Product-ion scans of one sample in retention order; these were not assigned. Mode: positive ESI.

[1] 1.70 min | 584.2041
+++ (>25%) | 325.0880 231.0270 147.0350 454.1371
++ (5-25%) | 177.0112 149.0505 326.0909 566.1940 437.1472 379.1017

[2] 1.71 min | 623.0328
+++ (>25%) | 623.0314 540.0020 477.9844 558.0139
++ (5-25%) | 475.9888 455.9834 393.9632 415.9625 413.9669 351.9499

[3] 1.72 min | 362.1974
+++ (>25%) | 130.0395 261.0174
++ (5-25%) | 362.1994 146.0569 144.0564 230.1113 303.1190 257.1125 131.0420 213.0856

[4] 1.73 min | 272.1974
+++ (>25%) | 201.1186 105.0415
++ (5-25%) | 202.1214 272.1976 72.0485
+ (<5%) | 106.0466 270.1425 155.0583 97.0455 86.0663

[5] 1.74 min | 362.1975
+++ (>25%) | 130.0393 261.0169
++ (5-25%) | 362.1978 146.0566 131.0439 257.1113 144.0582 230.1116 100.0467 84.9976

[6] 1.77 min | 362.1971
+++ (>25%) | 130.0397 261.0181
++ (5-25%) | 146.0575 230.1110 362.1983 144.0566 232.0998 185.0768 257.1120 214.0878

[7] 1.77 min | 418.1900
+++ (>25%) | 194.0609 136.9983
++ (5-25%) | 418.1891 282.1673 195.0664 265.1387 208.0774
+ (<5%) | 127.0062 144.0553 301.1063

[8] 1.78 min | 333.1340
+++ (>25%) | 144.0562 172.0384 251.0654
++ (5-25%) | 301.1044 213.0851 112.0118 283.0948 130.0400 224.0772 223.0672

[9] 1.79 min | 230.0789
+++ (>25%) | 127.0065
++ (5-25%) | 144.0565 228.0878 185.0749 98.9478 103.0300 125.9976 105.0397 158.0726 124.9913

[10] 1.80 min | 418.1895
+++ (>25%) | 194.0614 136.9985 418.1897
++ (5-25%) | 282.1669 195.0643 265.1413 208.0776 138.0018
+ (<5%) | 185.0757 143.0917

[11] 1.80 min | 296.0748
+++ (>25%) | 260.0103 193.0033 185.0782 223.0457 261.0150 125.9985 127.0062 252.0819
++ (5-25%) | 235.1279 186.0841

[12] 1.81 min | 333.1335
+++ (>25%) | 144.0566 172.0384 251.0661
++ (5-25%) | 301.1051 213.0843 145.0597 283.0927
+ (<5%) | 241.0823 171.0699 185.0785

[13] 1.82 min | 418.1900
+++ (>25%) | 194.0612 136.9983 418.1900
++ (5-25%) | 282.1670 208.0779 195.0655 265.1399
+ (<5%) | 185.0768 138.0012 283.1744

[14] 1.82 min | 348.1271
+++ (>25%) | 185.0776 245.0577 130.0390 125.9987 346.2019 127.0059 119.0222
++ (5-25%) | 91.0242 304.1365 183.0688

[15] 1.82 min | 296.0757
+++ (>25%) | 260.0091 193.0052 185.0773 261.0187 252.0832 127.0059 223.0456
++ (5-25%) | 125.9991 294.1601 144.0557

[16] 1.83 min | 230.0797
+++ (>25%) | 127.0066
++ (5-25%) | 186.0842 228.0843 144.0567 69.0259 161.0485 125.9977 185.0734 116.0426 99.9882

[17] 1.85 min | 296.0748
+++ (>25%) | 193.0059 260.0101 185.0772 223.0473 261.0163 125.9978 127.0065
++ (5-25%) | 252.0823 294.1580 137.0815

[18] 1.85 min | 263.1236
+++ (>25%) | 120.0540
++ (5-25%) | 103.0254 116.0423 170.0389 144.0579 121.0568 230.1357 98.9454 160.0533 84.9967

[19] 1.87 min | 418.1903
+++ (>25%) | 194.0616 136.9984
++ (5-25%) | 418.1901 282.1675 195.0648 208.0794 265.1422 185.0764
+ (<5%) | 138.0028 110.0435

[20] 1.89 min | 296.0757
+++ (>25%) | 193.0044 260.0087 185.0768 125.9987
++ (5-25%) | 261.0169 252.0818 223.0449 294.1609 127.0044 235.1288

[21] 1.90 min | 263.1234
+++ (>25%) | 120.0542
++ (5-25%) | 116.0425 170.0394 103.0255 145.0511 105.0418 84.9985 188.0509 125.9972 230.1317

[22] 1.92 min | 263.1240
+++ (>25%) | 120.0541
++ (5-25%) | 116.0436 170.0383 70.0329 103.0257 84.9977 121.0586 98.9470 142.0380 160.0512

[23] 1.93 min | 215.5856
+++ (>25%) | 127.0070 144.0566 203.0441 151.0097 204.0509 165.0249 191.0418 189.0263 126.0004 186.0859

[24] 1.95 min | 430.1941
+++ (>25%) | 327.1260 309.1149 386.2017
++ (5-25%) | 328.1287 310.1169 127.0066 291.1026 387.2047 329.1241 368.1928

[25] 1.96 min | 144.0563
+++ (>25%) | 144.0560 115.0270 117.0424 128.0255
++ (5-25%) | 117.0314 142.0410 91.0240 103.0268 116.0239 112.9989

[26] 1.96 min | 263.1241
+++ (>25%) | 120.0541 116.0427
++ (5-25%) | 103.0255 84.9964 70.0322 144.0585 170.0352 261.1058 121.0584 145.0505

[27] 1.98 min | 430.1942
+++ (>25%) | 327.1258 309.1149 386.2015
++ (5-25%) | 328.1293 310.1167 127.0063 368.1902 291.1029 387.2029 329.1237

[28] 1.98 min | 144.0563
+++ (>25%) | 144.0562 115.0267 128.0252 117.0311
++ (5-25%) | 127.0278 116.0291 142.0409 112.9994 89.0097 105.0161

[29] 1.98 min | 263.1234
+++ (>25%) | 120.0546 116.0437
++ (5-25%) | 103.0258 84.9974 145.0511 105.0408 176.0847 121.0590 70.0324 160.0535

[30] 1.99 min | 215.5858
+++ (>25%) | 144.0563 127.0054 170.0378 203.0458 191.0438 151.0084 165.0259 164.0172
++ (5-25%) | 188.0498 186.0862

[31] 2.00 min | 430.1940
+++ (>25%) | 327.1260 309.1150 386.2029
++ (5-25%) | 328.1290 127.0061 310.1172 291.1023 387.2044 368.1900 124.9906

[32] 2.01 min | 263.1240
+++ (>25%) | 120.0541
++ (5-25%) | 116.0433 103.0261 131.0244 121.0569 105.0411 84.9974 160.0517 86.0654
+ (<5%) | 130.0389

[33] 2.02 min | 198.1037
+++ (>25%) | 95.0314
++ (5-25%) | 111.0271 127.0090 82.0212 121.0134 103.0240 127.0624 167.0420 136.0509 154.0462

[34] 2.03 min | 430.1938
+++ (>25%) | 327.1253 309.1140 386.2014
++ (5-25%) | 328.1285 310.1171 127.0061 291.1011 343.1215 124.9908 368.1889

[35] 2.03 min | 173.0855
+++ (>25%) | 144.0562
++ (5-25%) | 143.0485 145.0600
+ (<5%) | 155.0359 115.0273 128.0247

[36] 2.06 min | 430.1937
+++ (>25%) | 327.1260 309.1148 386.2018
++ (5-25%) | 328.1285 127.0063 310.1165 291.1037 368.1901 387.2052 124.9904

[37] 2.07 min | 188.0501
+++ (>25%) | 142.0405 115.0263 170.0371 116.0231 140.0251
++ (5-25%) | 144.0200 143.0421 171.0354 130.0408 144.0551

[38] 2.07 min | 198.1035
+++ (>25%) | 95.0311
++ (5-25%) | 154.1084 68.0191 111.0267 196.0673 125.9954 136.0511 121.0137 154.0287 162.0328

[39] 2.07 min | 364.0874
+++ (>25%) | 261.0174
++ (5-25%) | 320.0937 144.0558 230.1105 262.0192 232.1020 185.0773 277.0138
+ (<5%) | 263.0160 214.0903

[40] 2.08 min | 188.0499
+++ (>25%) | 142.0405 115.0266 170.0384 140.0248 116.0239
++ (5-25%) | 144.0207 143.0459 141.0315 171.0405 130.0403

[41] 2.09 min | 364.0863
+++ (>25%) | 261.0175
++ (5-25%) | 230.1117 320.0962 144.0567 262.0209 232.1002
+ (<5%) | 286.9990 263.0178 277.0112 185.0755

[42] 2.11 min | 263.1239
+++ (>25%) | 120.0541 131.0237 116.0436 103.0258
++ (5-25%) | 70.0322 121.0580 160.0539
+ (<5%) | 145.0512 84.9983 132.0268

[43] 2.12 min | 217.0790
+++ (>25%) | 170.0378 142.0410
++ (5-25%) | 188.0502 115.0271 171.0414
+ (<5%) | 127.0063 151.0076 105.0417 143.0433 116.0278

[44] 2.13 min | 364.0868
+++ (>25%) | 261.0177
++ (5-25%) | 320.0943 230.1112 262.0205 144.0560 232.1007
+ (<5%) | 263.0147 185.0768 321.0959 286.9990

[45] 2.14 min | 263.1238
+++ (>25%) | 120.0541 131.0240 103.0258
++ (5-25%) | 116.0436 70.0328 84.9971 121.0584
+ (<5%) | 160.0530 132.0572 105.0416

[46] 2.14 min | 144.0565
+++ (>25%) | 144.0559 115.0270
++ (5-25%) | 128.0237 91.0244 117.0340 142.0404 77.0069 105.0164 103.0249 116.0308

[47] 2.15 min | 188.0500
+++ (>25%) | 142.0406 115.0271 170.0373 116.0220 140.0243
++ (5-25%) | 143.0448 171.0435 144.0205
+ (<5%) | 141.0324 144.0561

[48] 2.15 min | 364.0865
+++ (>25%) | 261.0171
++ (5-25%) | 320.0937 262.0209 230.1114 144.0567 263.0151
+ (<5%) | 277.0130 185.0760 286.9984 232.1005

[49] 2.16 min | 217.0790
+++ (>25%) | 170.0383 142.0405
++ (5-25%) | 188.0492 115.0274 171.0415 127.0066
+ (<5%) | 151.0085 143.0447 203.0445 160.0533

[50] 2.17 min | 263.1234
+++ (>25%) | 120.0540
++ (5-25%) | 116.0432 103.0256 131.0237 70.0325 121.0570 84.9987 105.0417
+ (<5%) | 160.0535 145.0523

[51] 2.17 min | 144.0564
+++ (>25%) | 144.0562 115.0267
++ (5-25%) | 128.0238 103.0257 129.0304 91.0251 117.0319 142.0409 77.0074 116.0308

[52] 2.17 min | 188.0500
+++ (>25%) | 142.0402 115.0270 170.0382 140.0234 116.0230
++ (5-25%) | 144.0199 143.0444 141.0290
+ (<5%) | 171.0393 127.0053

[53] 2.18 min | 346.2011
+++ (>25%) | 130.0396 346.2021
++ (5-25%) | 130.0592 131.0420 170.0383 287.1274 84.0497 241.1162 185.0776
+ (<5%) | 199.1016

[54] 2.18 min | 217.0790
+++ (>25%) | 170.0382 142.0402
++ (5-25%) | 188.0500 115.0269 171.0407
+ (<5%) | 151.0076 105.0407 127.0067 140.0250 143.0442

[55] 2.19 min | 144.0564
+++ (>25%) | 144.0562 115.0271
++ (5-25%) | 128.0237 117.0300 77.0068 103.0258 91.0236 116.0315 105.0163 129.0276

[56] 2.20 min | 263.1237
+++ (>25%) | 120.0540 116.0432
++ (5-25%) | 131.0237 103.0259 84.9975 121.0579 70.0327
+ (<5%) | 160.0524 132.0559 105.0421

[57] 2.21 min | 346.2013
+++ (>25%) | 130.0397 346.2021
++ (5-25%) | 130.0597 185.0774 84.0504 131.0430 144.0557 199.1028 86.0649 287.1252

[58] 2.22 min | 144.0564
+++ (>25%) | 144.0562
++ (5-25%) | 115.0267 128.0233 117.0314 103.0257 142.0403 77.0070 91.0239 129.0285 116.0313

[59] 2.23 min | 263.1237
+++ (>25%) | 120.0541 116.0433
++ (5-25%) | 103.0256 131.0239 105.0418 121.0577 70.0324 84.9975 160.0516
+ (<5%) | 176.0859

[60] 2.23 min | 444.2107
+++ (>25%) | 341.1420 309.1144 400.2175
++ (5-25%) | 342.1455 310.1176 127.0066 291.1035 368.1898 185.0772 144.0559

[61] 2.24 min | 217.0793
+++ (>25%) | 170.0381 142.0409
++ (5-25%) | 188.0502 115.0275 127.0065 151.0096 171.0416
+ (<5%) | 140.0263 143.0433 165.0249

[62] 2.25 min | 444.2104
+++ (>25%) | 341.1423 309.1145 400.2178
++ (5-25%) | 342.1441 127.0063 310.1177 368.1900 291.1026 323.1308 185.0780

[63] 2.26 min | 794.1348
+++ (>25%) | 144.0567 173.0854 622.0292
++ (5-25%) | 174.0890 145.0592
+ (<5%) | 623.0310 204.0672 138.0309

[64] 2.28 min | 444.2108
+++ (>25%) | 341.1428 309.1146 400.2180
++ (5-25%) | 342.1448 310.1182 127.0066 291.1037 368.1909 185.0774 323.1308

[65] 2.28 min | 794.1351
+++ (>25%) | 144.0566 173.0853 622.0291
++ (5-25%) | 174.0888 145.0600 623.0364
+ (<5%) | 138.0306 185.0774 204.0692 186.0855

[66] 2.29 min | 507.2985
+++ (>25%) | 131.0558 263.1443 507.2991 114.0275 310.1642 213.1046 185.0780 149.0681 129.0757 86.0296

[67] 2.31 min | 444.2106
+++ (>25%) | 341.1424 309.1150 400.2183
++ (5-25%) | 342.1452 310.1181 127.0068 368.1909 291.1025 185.0769 367.1224

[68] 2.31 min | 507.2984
+++ (>25%) | 131.0559 507.2979 263.1448 114.0277 86.0295 149.0675
++ (5-25%) | 185.0768 116.0433 393.2276 129.0768

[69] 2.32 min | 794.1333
+++ (>25%) | 144.0559 173.0857 622.0287
++ (5-25%) | 186.0846 138.0305 204.0688 174.0873 145.0590 185.0759 168.0423

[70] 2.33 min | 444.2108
+++ (>25%) | 309.1147 341.1425 400.2182
++ (5-25%) | 342.1459 310.1174 127.0065 291.1027 368.1907 323.1302 185.0773

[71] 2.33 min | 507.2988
+++ (>25%) | 131.0561 263.1448 507.2979 114.0276 86.0300 149.0680
++ (5-25%) | 185.0765 393.2252 116.0438 129.0761

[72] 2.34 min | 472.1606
+++ (>25%) | 325.1006 384.1773
++ (5-25%) | 326.1033 185.0781 385.1781 159.0694 201.0832 138.0303 251.1135 186.0854

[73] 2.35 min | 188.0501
+++ (>25%) | 142.0407 115.0270 170.0383 140.0252 116.0236
++ (5-25%) | 143.0455 144.0209 171.0423
+ (<5%) | 141.0301 132.0558

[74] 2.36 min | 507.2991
+++ (>25%) | 131.0562 507.2991 263.1452 114.0276 86.0294
++ (5-25%) | 149.0693 393.2265 116.0442 185.0777 375.2153

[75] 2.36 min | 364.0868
+++ (>25%) | 261.0176
++ (5-25%) | 320.0941 262.0207
+ (<5%) | 263.0147 277.0136 286.9979 168.9742 185.0772 120.0544

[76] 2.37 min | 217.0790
+++ (>25%) | 170.0381 142.0406
++ (5-25%) | 188.0500 115.0268 171.0414
+ (<5%) | 143.0439 160.0530 140.0247

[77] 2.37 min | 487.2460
+++ (>25%) | 259.0893 344.1833 202.0625 185.0769 213.1049 186.0853 86.0659 116.0433 138.0306 129.0768

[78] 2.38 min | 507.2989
+++ (>25%) | 131.0561 507.2979 263.1446 86.0296 114.0277
++ (5-25%) | 149.0681 393.2253 116.0437 245.1335 185.0776

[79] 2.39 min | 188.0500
+++ (>25%) | 142.0406 115.0273 170.0382 116.0236 140.0248
++ (5-25%) | 143.0458 171.0416 144.0206
+ (<5%) | 141.0316 117.0282

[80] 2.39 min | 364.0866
+++ (>25%) | 261.0177
++ (5-25%) | 320.0940 262.0209
+ (<5%) | 263.0145 277.0131 286.9982 168.9729 305.0100

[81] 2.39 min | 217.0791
+++ (>25%) | 170.0380 142.0407
++ (5-25%) | 188.0502 115.0269 171.0412
+ (<5%) | 140.0239 143.0438 160.0536

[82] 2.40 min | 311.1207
+++ (>25%) | 309.1683 144.0563 249.1445 163.0405 240.1330 162.0328 97.0469 185.0782
++ (5-25%) | 168.1274 151.0996

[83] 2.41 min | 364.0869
+++ (>25%) | 261.0177
++ (5-25%) | 320.0948 262.0210 286.9992
+ (<5%) | 263.0144 277.0143 305.0096 168.9738 136.9985

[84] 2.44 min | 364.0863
+++ (>25%) | 261.0176
++ (5-25%) | 262.0207 320.0942
+ (<5%) | 263.0157 168.9729 277.0132 136.9983 205.0240

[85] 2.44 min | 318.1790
+++ (>25%) | 157.0627 84.9979 318.1782 139.0505
++ (5-25%) | 111.0532 175.0751 185.0774 238.0839 83.0545 261.0176

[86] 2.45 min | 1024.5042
+++ (>25%) | 1024.5038 284.1468 741.3460 597.2827 204.0683
++ (5-25%) | 882.4310 186.0862 1022.4581 230.0793 723.3367

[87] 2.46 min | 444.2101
+++ (>25%) | 341.1425 309.1147 400.2180
++ (5-25%) | 342.1456 310.1178 291.1028 368.1908 127.0065 323.1318 124.9908

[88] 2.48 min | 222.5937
+++ (>25%) | 127.0064 125.9981 186.0839 185.0793 164.0177 165.0257 177.0261
++ (5-25%) | 203.0439 124.9893 151.0096

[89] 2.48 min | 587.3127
+++ (>25%) | 228.1166 86.0658 185.0764 285.1422 547.2540 360.1777 186.0850 200.1196 187.0879 247.0884

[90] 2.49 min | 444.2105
+++ (>25%) | 341.1425 309.1147 400.2185
++ (5-25%) | 342.1457 310.1174 127.0069 291.1032 323.1311 401.2231 368.1909

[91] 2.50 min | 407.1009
+++ (>25%) | 275.0519 247.0552 229.0436
++ (5-25%) | 275.0877 276.0558 211.0315 213.0837 185.0767 257.0399 248.0582

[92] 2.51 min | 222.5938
+++ (>25%) | 127.0060 155.0572 186.0881 165.0250 185.0780 191.0434 105.0410 125.9988 164.0177 151.0111

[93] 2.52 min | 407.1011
+++ (>25%) | 275.0520 247.0553 229.0437
++ (5-25%) | 276.0549 211.0312 248.0577 257.0409 230.0458 185.0510
+ (<5%) | 185.0762

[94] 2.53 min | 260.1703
+++ (>25%) | 84.9978 120.0542
++ (5-25%) | 201.0927 260.1704 144.0767 144.0567 116.0432 103.0254
+ (<5%) | 160.0532 86.0003

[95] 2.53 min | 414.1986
+++ (>25%) | 127.0064 311.1305 370.2060
++ (5-25%) | 145.0193 186.0850 185.0761 371.2095 312.1330 128.0090 129.0757

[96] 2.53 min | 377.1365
+++ (>25%) | 243.0715 377.1367
++ (5-25%) | 172.0654 244.0744 216.0590 198.0467 359.1258 200.0620
+ (<5%) | 173.0679 185.0771

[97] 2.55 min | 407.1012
+++ (>25%) | 275.0520 247.0553 229.0436
++ (5-25%) | 211.0321 276.0553 248.0587 257.0399 230.0468 185.0507
+ (<5%) | 230.1218

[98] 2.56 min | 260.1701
+++ (>25%) | 84.9976
++ (5-25%) | 260.1701 201.0925 144.0569 144.0784 120.0534
+ (<5%) | 86.0008 230.0644 172.0542 84.0504

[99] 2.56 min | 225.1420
+++ (>25%) | 155.0583 225.1421
++ (5-25%) | 109.0485 156.0614
+ (<5%) | 110.0557

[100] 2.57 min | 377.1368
+++ (>25%) | 243.0714 377.1369
++ (5-25%) | 172.0656 244.0748 216.0589 198.0470 200.0626
+ (<5%) | 359.1258 256.0387 173.0682

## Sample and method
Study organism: Several mushrooms species
Instrument: impact HD
Extract: methanol
Setting: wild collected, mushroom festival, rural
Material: mushroom fruiting body tissue
Study: Mount Pisgah Mushrooms 2019 Samples
Repository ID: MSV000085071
